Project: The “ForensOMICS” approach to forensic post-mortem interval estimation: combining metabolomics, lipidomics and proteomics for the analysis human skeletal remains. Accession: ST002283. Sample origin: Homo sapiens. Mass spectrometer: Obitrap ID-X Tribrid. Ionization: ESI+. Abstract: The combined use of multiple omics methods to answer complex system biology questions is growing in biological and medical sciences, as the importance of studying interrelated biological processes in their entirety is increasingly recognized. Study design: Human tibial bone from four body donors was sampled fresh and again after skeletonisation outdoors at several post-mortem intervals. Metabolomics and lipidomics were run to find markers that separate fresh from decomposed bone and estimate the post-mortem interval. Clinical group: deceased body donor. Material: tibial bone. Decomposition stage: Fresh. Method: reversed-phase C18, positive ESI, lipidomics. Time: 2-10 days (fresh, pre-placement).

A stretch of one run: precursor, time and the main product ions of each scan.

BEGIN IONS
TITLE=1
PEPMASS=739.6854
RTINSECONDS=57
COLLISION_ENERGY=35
89.0594 98
95.1234 38
109.9465 45
133.0854 67
173.0167 60
182.0253 69
258.7411 90
495.4633 80
583.1022 76
594.4860 100
END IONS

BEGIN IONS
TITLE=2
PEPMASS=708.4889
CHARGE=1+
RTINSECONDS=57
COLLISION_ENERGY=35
89.0600 24
227.2015 18
277.2180 22
439.2050 27
495.2699 53
551.3318 22
607.3959 45
663.4582 63
691.4673 22
708.4979 100
END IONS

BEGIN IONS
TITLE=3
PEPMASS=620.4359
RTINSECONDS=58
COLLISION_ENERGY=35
89.0594 62
133.0854 65
177.1119 30
233.1899 31
277.2153 56
427.8124 24
603.4110 77
620.4406 100
END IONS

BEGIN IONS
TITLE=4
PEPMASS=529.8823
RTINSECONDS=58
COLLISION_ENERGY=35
89.0594 100
133.0858 56
135.8429 46
164.9203 45
222.7623 38
250.9745 36
387.0513 48
400.1899 40
END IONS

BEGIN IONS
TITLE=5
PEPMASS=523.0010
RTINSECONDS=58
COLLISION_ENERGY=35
89.0595 100
111.1255 61
346.8495 76
401.7336 65
506.4527 69
END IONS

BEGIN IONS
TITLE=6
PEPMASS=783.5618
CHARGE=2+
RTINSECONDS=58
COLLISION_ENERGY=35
173.4552 45
173.4647 100
439.2078 13
723.2321 13
778.2766 14
908.4911 14
1026.8711 12
1170.3728 14
1378.0210 16
1407.8097 14
END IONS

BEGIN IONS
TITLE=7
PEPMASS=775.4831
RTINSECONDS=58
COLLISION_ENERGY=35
133.0854 90
133.8750 72
136.9885 71
191.2146 72
205.7795 83
230.1043 100
422.1144 89
557.1697 98
608.4996 86
624.1187 95
END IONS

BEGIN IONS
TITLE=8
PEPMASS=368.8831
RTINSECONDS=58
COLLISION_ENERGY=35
99.0970 12
124.9764 13
141.9498 13
164.9201 100
174.0711 12
228.9445 12
232.9079 40
235.2776 15
300.8341 28
END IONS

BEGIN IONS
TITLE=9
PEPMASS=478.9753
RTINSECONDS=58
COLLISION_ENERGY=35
73.0763 62
87.0435 72
89.0595 91
114.9386 70
133.0855 100
164.9202 92
289.7375 81
END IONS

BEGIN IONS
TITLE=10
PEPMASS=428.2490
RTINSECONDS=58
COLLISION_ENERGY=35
68.0228 73
89.0592 93
113.9653 78
144.0102 79
164.9204 100
300.3046 81
END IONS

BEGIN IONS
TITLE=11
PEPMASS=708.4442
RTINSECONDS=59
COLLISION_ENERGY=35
227.2013 39
327.0811 32
383.1414 64
439.2052 63
495.2691 100
551.3318 42
607.3939 56
663.4600 79
667.5068 34
691.4673 37
END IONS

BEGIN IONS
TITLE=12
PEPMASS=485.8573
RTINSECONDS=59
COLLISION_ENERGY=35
89.0595 100
133.0854 100
166.9688 41
271.9078 48
328.1870 51
461.9199 48
464.0674 51
END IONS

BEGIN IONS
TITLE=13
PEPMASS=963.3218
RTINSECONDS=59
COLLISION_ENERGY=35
143.1709 62
154.1720 75
178.1273 83
189.2011 71
445.0392 82
496.5719 92
517.6877 82
550.5608 89
863.8296 100
909.3201 94
END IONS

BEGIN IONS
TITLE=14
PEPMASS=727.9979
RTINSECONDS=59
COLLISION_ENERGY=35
89.0599 100
111.1380 46
133.0865 43
164.9210 54
174.1971 43
END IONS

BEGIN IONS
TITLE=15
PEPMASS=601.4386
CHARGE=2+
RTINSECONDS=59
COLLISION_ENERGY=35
133.0856 49
173.4553 57
173.4648 100
177.1117 21
342.4138 16
652.8749 16
722.4975 18
902.1404 16
966.7166 24
1149.3284 17
END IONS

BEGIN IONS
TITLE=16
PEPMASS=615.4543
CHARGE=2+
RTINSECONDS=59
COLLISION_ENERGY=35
133.0856 18
173.4592 100
201.4999 9
229.2402 9
235.2788 11
288.1699 10
353.5868 10
467.3444 10
617.4105 10
771.8477 10
END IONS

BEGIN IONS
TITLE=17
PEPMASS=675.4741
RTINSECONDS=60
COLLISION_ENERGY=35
89.0595 100
425.9191 62
465.9252 62
531.6715 71
END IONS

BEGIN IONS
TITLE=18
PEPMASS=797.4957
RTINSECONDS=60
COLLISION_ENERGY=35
86.8836 41
89.0594 92
100.8729 44
133.0856 57
149.9186 55
261.1770 87
340.8120 96
393.6551 87
523.9526 86
621.8174 100
END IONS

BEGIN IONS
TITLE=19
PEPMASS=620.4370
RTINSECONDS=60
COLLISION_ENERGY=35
89.0593 33
121.0642 20
133.0856 48
165.0891 19
277.2159 34
412.6659 18
491.2873 19
557.3093 20
603.4087 47
620.4398 100
END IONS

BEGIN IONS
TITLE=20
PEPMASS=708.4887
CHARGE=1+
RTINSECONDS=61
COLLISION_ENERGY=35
177.1130 29
233.1905 41
368.8243 31
383.1429 47
495.2694 100
551.3275 42
607.3934 40
663.4587 99
691.4672 32
708.4967 100
END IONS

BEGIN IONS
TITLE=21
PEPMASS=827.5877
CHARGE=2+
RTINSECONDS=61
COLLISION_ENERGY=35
173.4566 100
173.4661 69
250.1497 14
464.1628 15
541.4143 14
543.2096 14
726.3140 14
770.1995 15
844.4146 15
1098.7775 18
END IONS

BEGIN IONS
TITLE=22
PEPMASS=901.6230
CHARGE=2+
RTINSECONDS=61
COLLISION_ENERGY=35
173.4628 100
240.1102 8
240.9186 7
297.0573 8
527.7710 7
681.5752 7
798.1057 7
1056.5591 8
1608.5043 8
1620.8793 8
END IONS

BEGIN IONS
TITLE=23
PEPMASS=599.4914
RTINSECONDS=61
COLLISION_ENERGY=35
89.0594 100
131.0595 28
133.0857 30
237.9722 30
302.7241 39
334.9818 25
351.9585 34
515.2925 28
539.8578 34
599.4933 45
END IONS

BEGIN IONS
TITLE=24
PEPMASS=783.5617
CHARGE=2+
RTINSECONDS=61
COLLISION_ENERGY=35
173.4560 100
173.4657 100
319.2345 21
751.3446 27
816.5145 21
929.8660 22
1245.6630 21
1314.8068 24
1464.8646 24
1521.0436 28
END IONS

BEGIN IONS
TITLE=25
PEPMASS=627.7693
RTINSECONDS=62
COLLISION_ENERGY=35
87.0437 30
89.0594 100
133.0855 83
177.1121 31
269.2580 26
452.9962 28
547.9100 27
END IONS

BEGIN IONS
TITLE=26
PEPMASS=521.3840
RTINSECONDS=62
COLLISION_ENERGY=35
89.0594 95
133.0854 100
321.1268 47
442.0237 49
469.2573 44
518.9083 52
END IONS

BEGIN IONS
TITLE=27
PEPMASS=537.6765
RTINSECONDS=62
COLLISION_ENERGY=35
87.0433 55
89.0593 91
133.0857 100
163.0870 53
166.9999 53
193.8390 54
198.0841 54
211.9242 67
499.7750 69
509.5505 66
END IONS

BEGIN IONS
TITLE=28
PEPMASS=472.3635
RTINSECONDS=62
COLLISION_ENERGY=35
148.0226 92
167.1007 77
238.1049 73
315.1805 100
398.2913 94
END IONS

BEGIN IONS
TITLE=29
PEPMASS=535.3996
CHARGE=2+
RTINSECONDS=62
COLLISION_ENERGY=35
133.0856 37
173.4595 100
177.1114 22
242.5080 9
406.7490 14
464.7557 8
478.6286 9
591.3511 10
620.2230 9
635.3853 9
END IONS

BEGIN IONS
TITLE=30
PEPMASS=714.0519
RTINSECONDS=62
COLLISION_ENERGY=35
84.9854 90
127.0956 86
175.8923 85
259.1714 100
273.1429 90
313.9621 99
317.8586 87
595.3395 94
END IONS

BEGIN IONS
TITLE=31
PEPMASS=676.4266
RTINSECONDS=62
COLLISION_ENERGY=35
87.0439 46
89.0595 100
104.8976 40
133.0854 53
171.1662 44
186.9938 43
455.3604 45
547.6613 46
END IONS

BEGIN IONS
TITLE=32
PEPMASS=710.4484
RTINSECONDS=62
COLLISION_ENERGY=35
87.0443 37
89.0600 100
93.9437 27
133.0862 33
138.1452 27
163.9908 30
164.0178 33
447.2498 31
522.5902 27
701.5258 32
END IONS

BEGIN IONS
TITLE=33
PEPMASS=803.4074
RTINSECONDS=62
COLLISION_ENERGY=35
92.8765 56
99.0061 54
195.8442 92
223.8372 72
265.1633 91
343.8663 100
351.9344 88
569.7908 89
END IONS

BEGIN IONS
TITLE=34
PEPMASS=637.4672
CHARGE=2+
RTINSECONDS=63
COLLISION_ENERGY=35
133.0855 16
173.4630 100
177.1113 10
244.0484 9
292.8734 9
336.5902 9
522.8344 8
622.6745 9
769.2122 10
1134.7195 10
END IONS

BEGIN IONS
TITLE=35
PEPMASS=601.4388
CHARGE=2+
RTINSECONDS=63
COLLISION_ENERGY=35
133.0855 40
173.4550 39
173.4643 100
177.1121 19
221.1379 15
244.0638 15
417.2607 17
651.0646 17
836.2005 15
945.5308 17
END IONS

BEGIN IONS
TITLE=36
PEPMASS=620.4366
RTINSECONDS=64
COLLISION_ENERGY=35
89.0595 50
116.1501 19
133.0856 36
251.9100 16
277.2156 29
341.4158 16
371.8829 16
591.4454 16
603.4117 31
620.4395 100
END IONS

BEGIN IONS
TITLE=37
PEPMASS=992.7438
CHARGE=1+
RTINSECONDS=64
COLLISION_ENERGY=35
108.9098 67
112.0238 62
218.8928 98
258.2267 88
314.3009 100
437.1461 89
449.0562 88
END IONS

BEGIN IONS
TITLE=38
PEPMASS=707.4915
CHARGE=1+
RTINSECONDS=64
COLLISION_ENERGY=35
89.0600 43
133.0866 49
227.2015 48
439.2051 47
495.2696 100
522.2202 33
551.3333 43
607.3948 67
663.4583 73
691.4647 43
END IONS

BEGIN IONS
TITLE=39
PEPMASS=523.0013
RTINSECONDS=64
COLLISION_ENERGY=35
76.0772 41
89.0595 100
119.1464 47
124.9756 47
136.1000 38
164.9202 43
279.2703 42
364.8851 45
END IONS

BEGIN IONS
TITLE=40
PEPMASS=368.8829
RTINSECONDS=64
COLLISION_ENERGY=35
63.0288 13
127.1311 15
148.9547 12
154.0338 12
158.9318 11
164.9201 100
232.9075 41
239.9156 12
300.8335 20
END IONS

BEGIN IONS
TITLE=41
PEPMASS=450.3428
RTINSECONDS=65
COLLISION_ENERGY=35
66.1285 10
89.0596 16
128.5524 13
137.2818 10
144.5759 11
147.5774 9
173.4600 100
218.5468 12
275.7590 10
283.2636 11
END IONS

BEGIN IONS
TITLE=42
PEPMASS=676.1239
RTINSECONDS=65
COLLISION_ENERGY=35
89.0594 91
123.9268 66
133.0860 100
156.9311 73
404.6700 69
504.6718 70
505.3734 69
512.2513 71
521.0098 70
582.4786 77
END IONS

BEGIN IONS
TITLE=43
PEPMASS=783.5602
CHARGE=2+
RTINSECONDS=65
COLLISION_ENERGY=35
133.0854 14
173.4518 13
173.4627 100
293.7030 10
386.8637 10
609.3125 10
620.3518 9
671.4794 10
770.1949 9
1522.0844 13
END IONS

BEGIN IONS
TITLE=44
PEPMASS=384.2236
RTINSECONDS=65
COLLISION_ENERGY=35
66.9034 32
67.9251 34
76.1085 34
117.0908 100
175.1319 33
206.0341 40
232.9222 32
367.2704 36
END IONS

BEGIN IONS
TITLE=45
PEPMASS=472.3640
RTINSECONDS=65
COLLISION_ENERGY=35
89.0594 100
106.8832 97
106.8876 75
245.7847 70
289.2516 73
END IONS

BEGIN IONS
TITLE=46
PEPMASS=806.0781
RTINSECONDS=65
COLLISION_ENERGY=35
89.0595 87
121.0221 38
129.9770 33
133.0855 100
140.1012 37
147.8249 45
148.0282 34
297.7579 50
398.1334 50
642.5395 45
END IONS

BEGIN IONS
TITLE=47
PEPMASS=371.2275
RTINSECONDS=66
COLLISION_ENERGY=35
111.0438 70
124.9597 43
125.1114 48
129.0544 100
147.0649 71
152.8237 46
164.9200 58
268.2632 62
309.7021 55
346.1073 50
END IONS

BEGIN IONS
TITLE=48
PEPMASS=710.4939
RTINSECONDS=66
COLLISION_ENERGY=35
83.9135 46
89.0599 100
103.0710 45
133.0864 50
208.9963 49
535.9612 47
602.0421 47
681.3343 46
685.1268 46
688.9227 53
END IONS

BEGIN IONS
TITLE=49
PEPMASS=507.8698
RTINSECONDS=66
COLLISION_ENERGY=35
86.0254 35
87.0439 40
89.0594 100
119.8798 36
415.1676 44
449.0450 38
500.6980 39
END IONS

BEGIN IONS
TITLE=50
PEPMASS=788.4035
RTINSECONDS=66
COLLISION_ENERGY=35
89.0595 68
116.9223 35
126.1348 35
133.0854 100
136.0548 37
160.8991 44
289.7481 48
394.0742 54
471.9721 56
663.0291 63
END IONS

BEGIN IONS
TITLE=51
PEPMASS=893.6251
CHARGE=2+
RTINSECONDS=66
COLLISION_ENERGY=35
173.4627 100
237.8882 7
368.1579 7
521.0307 8
597.5459 7
650.0759 8
838.2455 8
893.6381 13
1059.8430 7
1687.0559 8
END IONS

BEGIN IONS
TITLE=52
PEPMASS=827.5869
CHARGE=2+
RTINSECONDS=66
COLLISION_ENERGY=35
150.5602 8
155.8106 11
173.4584 100
317.8246 12
461.9017 13
506.0555 13
717.5576 13
862.7350 14
892.4774 14
END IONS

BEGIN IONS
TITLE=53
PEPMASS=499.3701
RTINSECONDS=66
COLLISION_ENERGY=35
89.0596 100
133.0856 46
142.9881 40
163.8041 42
164.9202 94
185.8144 36
215.1664 41
226.9512 62
294.8777 48
END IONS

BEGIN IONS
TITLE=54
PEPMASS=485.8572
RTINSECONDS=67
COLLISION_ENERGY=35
84.9724 30
89.0594 91
122.9352 32
133.0854 100
172.9568 28
196.9454 31
257.0527 35
END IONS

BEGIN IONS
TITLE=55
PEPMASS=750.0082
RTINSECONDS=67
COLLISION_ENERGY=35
89.0594 65
133.0856 80
170.0435 64
217.9947 70
257.9269 75
292.8302 74
333.2250 73
402.0140 75
446.4734 78
593.9929 100
END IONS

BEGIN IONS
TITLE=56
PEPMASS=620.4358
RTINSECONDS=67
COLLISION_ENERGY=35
87.0437 13
89.0596 27
121.0644 18
133.0856 23
177.1124 14
233.1896 14
277.2147 23
491.2844 16
603.4087 37
620.4395 100
END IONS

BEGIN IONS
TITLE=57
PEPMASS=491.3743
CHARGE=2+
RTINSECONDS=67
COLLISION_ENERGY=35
133.0855 41
173.4604 100
177.1119 17
220.9343 11
226.1538 9
288.9214 11
356.8494 10
377.8245 10
459.2830 10
709.3605 9
END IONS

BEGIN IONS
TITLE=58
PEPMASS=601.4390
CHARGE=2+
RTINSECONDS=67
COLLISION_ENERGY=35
133.0855 77
164.3295 18
166.9633 17
173.4589 100
177.1120 24
241.1105 17
417.2592 22
628.1901 17
673.8551 18
934.2303 21
END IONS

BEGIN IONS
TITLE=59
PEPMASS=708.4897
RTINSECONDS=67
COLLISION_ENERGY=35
89.0599 45
133.0862 31
227.2014 42
368.8270 24
439.2058 36
495.2693 65
607.3928 60
663.4556 45
691.4664 25
708.4980 100
END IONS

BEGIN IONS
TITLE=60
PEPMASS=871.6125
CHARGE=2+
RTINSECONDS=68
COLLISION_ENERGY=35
173.4620 100
236.2145 8
288.6317 7
466.4798 8
545.6711 8
634.2976 11
672.4878 9
1268.8240 9
1454.8123 10
1530.5720 12
END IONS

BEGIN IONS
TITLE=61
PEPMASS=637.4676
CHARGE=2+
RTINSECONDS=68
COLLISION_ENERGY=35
133.0855 10
173.4581 100
173.4673 17
230.5700 11
295.7412 11
412.5771 11
506.6605 10
618.2148 13
862.5714 12
960.4195 14
END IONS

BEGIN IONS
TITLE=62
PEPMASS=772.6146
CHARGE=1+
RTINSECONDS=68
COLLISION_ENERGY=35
89.0594 45
90.0265 30
133.0855 100
210.0678 57
241.2152 69
274.7513 56
340.2873 52
369.0552 58
474.1375 59
END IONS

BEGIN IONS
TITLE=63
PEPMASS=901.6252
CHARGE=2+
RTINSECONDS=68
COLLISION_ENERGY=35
173.4576 100
173.4677 31
247.2116 8
252.3403 8
529.5557 10
554.0337 9
649.2432 8
862.7775 10
1137.0236 9
1238.7350 10
END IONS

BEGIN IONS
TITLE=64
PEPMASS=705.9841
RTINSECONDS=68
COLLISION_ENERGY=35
89.0600 100
103.9616 55
133.0861 74
238.1127 49
265.9296 62
404.2611 60
475.1201 59
497.7811 54
517.7668 50
END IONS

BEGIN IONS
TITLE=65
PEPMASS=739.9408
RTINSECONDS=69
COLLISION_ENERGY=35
89.0595 100
97.1092 34
118.9572 39
133.0853 88
134.9915 49
155.1761 47
258.8358 59
298.0828 79
401.9974 66
457.4106 69
END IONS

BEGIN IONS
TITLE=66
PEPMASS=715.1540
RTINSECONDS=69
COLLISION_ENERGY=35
91.4131 13
96.4855 13
104.8099 13
156.1342 13
173.4575 100
173.4668 27
203.4209 14
403.7423 14
END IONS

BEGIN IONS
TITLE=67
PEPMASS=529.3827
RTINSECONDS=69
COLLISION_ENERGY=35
75.0365 63
86.0775 53
89.0595 100
133.0857 54
141.0533 57
146.9817 58
198.0023 65
226.9028 66
337.7402 65
345.7617 71
END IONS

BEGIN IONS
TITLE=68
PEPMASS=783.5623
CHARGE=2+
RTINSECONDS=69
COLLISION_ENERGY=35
139.4414 7
159.2196 6
166.3277 8
173.4622 100
183.2867 7
313.6842 8
427.3965 8
783.5605 13
868.8115 8
1522.0543 10
END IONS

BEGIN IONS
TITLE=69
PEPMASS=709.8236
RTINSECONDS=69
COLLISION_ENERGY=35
89.0601 100
100.1339 24
133.0866 45
133.9825 24
177.1126 33
322.9700 24
556.0676 21
583.3838 21
611.7891 24
664.4559 25
END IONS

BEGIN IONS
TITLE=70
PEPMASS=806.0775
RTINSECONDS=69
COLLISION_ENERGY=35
89.0595 100
133.0858 57
144.9344 60
187.9096 54
230.9898 58
235.0401 68
282.9052 68
643.4477 64
659.5421 74
678.7867 69
END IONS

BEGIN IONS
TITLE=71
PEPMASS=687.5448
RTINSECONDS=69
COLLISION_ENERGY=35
89.0594 70
133.0858 100
135.0950 48
140.0901 46
256.9848 58
383.9251 46
390.8098 50
443.9767 48
462.8629 48
534.2206 53
END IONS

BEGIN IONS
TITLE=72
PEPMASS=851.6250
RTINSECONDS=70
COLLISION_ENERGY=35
132.0958 71
192.0376 82
209.7662 80
241.7752 73
241.7905 78
289.2535 77
297.3449 73
414.9358 84
608.5447 100
820.0570 83
END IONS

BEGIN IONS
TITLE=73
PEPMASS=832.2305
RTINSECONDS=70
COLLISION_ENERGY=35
89.0595 93
100.9574 40
133.0857 100
144.9239 45
177.1120 83
181.8902 58
202.8604 52
229.7848 60
611.1931 73
791.8730 63
END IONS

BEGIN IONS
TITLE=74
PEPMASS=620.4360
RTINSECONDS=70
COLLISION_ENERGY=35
89.0594 34
113.9039 15
133.0854 17
233.1889 13
277.2144 14
416.1528 14
417.4277 13
603.4097 29
615.7686 15
620.4408 100
END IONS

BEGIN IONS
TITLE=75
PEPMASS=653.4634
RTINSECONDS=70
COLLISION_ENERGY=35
89.0597 89
166.8748 89
176.8284 100
246.9015 88
END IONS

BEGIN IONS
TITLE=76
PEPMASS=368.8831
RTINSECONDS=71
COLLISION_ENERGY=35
107.0342 12
154.1529 10
155.8621 11
159.8857 11
164.9202 100
210.2389 11
232.9078 38
237.7410 13
300.8339 20
END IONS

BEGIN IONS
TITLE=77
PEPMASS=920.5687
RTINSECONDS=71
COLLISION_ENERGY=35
97.1010 28
122.1517 32
129.8454 41
133.0857 100
135.0070 42
159.1006 39
159.9989 38
179.9998 42
614.0898 56
705.3004 54
END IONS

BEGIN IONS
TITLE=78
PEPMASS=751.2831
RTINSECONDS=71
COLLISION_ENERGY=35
121.1359 62
129.0938 68
143.9948 70
147.1416 82
209.9232 89
217.9387 78
259.7734 82
380.7159 96
451.4881 89
615.7599 100
END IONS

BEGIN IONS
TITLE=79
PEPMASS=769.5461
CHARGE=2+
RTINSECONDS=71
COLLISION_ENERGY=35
133.0855 49
173.4537 13
173.4626 100
177.1118 40
221.1380 19
341.3410 12
761.5302 16
769.5436 20
916.5589 12
1168.8513 11
END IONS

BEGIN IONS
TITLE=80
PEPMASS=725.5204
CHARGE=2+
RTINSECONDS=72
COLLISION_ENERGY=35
133.0855 100
173.4554 50
173.4649 84
190.4742 20
416.8100 21
434.3310 24
715.5603 26
843.5875 22
1300.5168 22
1364.5121 21
END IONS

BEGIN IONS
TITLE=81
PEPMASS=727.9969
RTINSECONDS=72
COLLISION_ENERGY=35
89.0600 100
133.0863 65
154.8606 39
177.1134 51
177.7974 37
579.9332 38
724.6122 47
END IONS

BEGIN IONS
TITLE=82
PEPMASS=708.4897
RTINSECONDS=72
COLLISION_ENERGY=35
89.0601 48
133.0863 40
383.1422 44
439.2061 49
495.2689 84
551.3321 52
607.3947 45
663.4576 87
691.4590 41
708.4991 100
END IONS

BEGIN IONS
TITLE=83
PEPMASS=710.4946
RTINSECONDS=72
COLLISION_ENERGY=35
87.0443 69
89.0598 100
100.1044 59
133.0862 86
281.1201 62
434.7323 68
451.7227 63
483.8494 59
558.5270 61
689.6302 67
END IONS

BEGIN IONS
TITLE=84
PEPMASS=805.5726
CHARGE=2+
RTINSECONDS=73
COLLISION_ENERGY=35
136.8906 6
173.4592 100
193.7600 9
208.9520 8
259.7535 12
428.2170 9
717.8887 11
732.0938 15
END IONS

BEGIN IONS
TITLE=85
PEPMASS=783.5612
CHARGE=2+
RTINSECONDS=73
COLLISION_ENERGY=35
173.4566 100
173.4661 82
244.5735 20
253.1235 20
267.7800 20
596.1201 20
648.9407 21
858.3829 26
997.6064 27
1293.8116 21
END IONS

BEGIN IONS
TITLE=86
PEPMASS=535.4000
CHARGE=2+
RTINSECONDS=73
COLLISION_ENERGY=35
133.0855 70
147.3406 22
147.3493 20
147.3597 47
147.3695 19
173.4627 100
177.1118 30
221.1377 16
382.0104 16
1011.6048 16
END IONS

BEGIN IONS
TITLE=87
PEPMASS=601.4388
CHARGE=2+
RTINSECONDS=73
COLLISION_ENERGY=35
133.0855 22
173.4611 100
177.1114 9
197.9707 9
273.2379 8
337.3615 8
710.5690 14
713.6863 18
741.9965 24
1076.8485 8
END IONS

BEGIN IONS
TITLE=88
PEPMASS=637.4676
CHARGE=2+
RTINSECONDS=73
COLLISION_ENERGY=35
133.0855 20
147.3354 15
147.3562 26
147.3649 28
147.3743 16
173.4604 100
177.1120 17
489.3157 15
639.3764 16
1266.7397 16
END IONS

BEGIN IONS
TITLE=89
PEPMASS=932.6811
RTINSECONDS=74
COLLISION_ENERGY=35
102.8684 58
133.0854 100
184.1949 77
214.9546 79
250.2113 75
322.6770 83
417.8456 81
420.8268 93
499.9378 95
542.5499 83
END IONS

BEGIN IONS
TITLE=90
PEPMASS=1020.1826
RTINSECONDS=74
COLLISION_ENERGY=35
115.9031 56
152.1756 69
224.0536 72
255.8403 100
285.8833 96
289.0354 81
302.8089 70
336.0272 79
411.7096 73
434.0260 93
END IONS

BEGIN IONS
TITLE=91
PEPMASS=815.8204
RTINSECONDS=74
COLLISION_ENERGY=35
89.0593 62
96.9062 61
97.1006 72
110.0487 55
121.9929 61
188.8984 82
253.0274 82
267.3038 80
312.3017 100
341.3991 100
END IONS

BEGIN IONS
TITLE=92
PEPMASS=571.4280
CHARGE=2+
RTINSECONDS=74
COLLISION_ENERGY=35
133.0855 37
164.9201 8
173.4613 100
177.1118 15
221.1378 9
373.2317 10
555.4372 21
568.2686 9
573.3629 11
696.5655 15
END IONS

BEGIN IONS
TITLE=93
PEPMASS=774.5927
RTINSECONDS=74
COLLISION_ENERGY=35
89.0595 80
177.1115 74
301.2527 62
357.8167 62
400.1911 61
415.3381 61
468.9626 59
514.3996 68
528.2611 64
774.6019 100
END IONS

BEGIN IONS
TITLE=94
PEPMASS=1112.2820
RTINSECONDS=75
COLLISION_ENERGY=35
106.9719 53
113.8433 59
113.9236 56
176.1571 86
180.0392 79
189.8327 94
239.9239 83
398.4067 90
946.3679 100
1027.2592 100
END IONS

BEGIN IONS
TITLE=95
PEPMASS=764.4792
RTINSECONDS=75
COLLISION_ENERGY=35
87.0437 52
89.0595 100
116.8984 37
133.0853 62
135.1390 46
141.0753 48
154.9121 51
344.8647 58
414.7136 67
755.2030 62
END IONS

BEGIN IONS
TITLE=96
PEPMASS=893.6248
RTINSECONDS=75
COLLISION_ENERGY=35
103.9554 43
113.1205 61
133.0854 100
170.2109 65
294.1973 74
322.9813 78
511.1112 73
546.0914 88
558.8446 71
END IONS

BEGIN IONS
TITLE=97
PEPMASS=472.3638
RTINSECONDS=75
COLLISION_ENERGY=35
164.9204 92
175.1193 88
295.3263 98
415.0078 93
438.2212 99
469.0222 100
END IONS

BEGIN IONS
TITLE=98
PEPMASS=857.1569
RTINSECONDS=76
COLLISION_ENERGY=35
133.0854 100
177.1115 65
184.9908 26
355.4087 26
369.2747 23
444.1138 27
461.8289 24
464.7823 27
571.6487 28
626.8406 27
END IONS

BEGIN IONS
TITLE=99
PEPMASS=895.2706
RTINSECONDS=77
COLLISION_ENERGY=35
121.1555 11
126.0839 10
133.0855 100
177.1115 47
196.8373 12
221.1376 36
254.1263 13
261.0891 14
832.1644 15
838.7747 15
END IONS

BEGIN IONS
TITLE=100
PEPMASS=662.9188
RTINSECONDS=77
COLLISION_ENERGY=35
173.4615 100
177.1118 40
199.1249 26
221.1379 28
495.2671 20
551.3287 20
607.3890 26
657.6116 13
659.4128 10
661.0156 10
END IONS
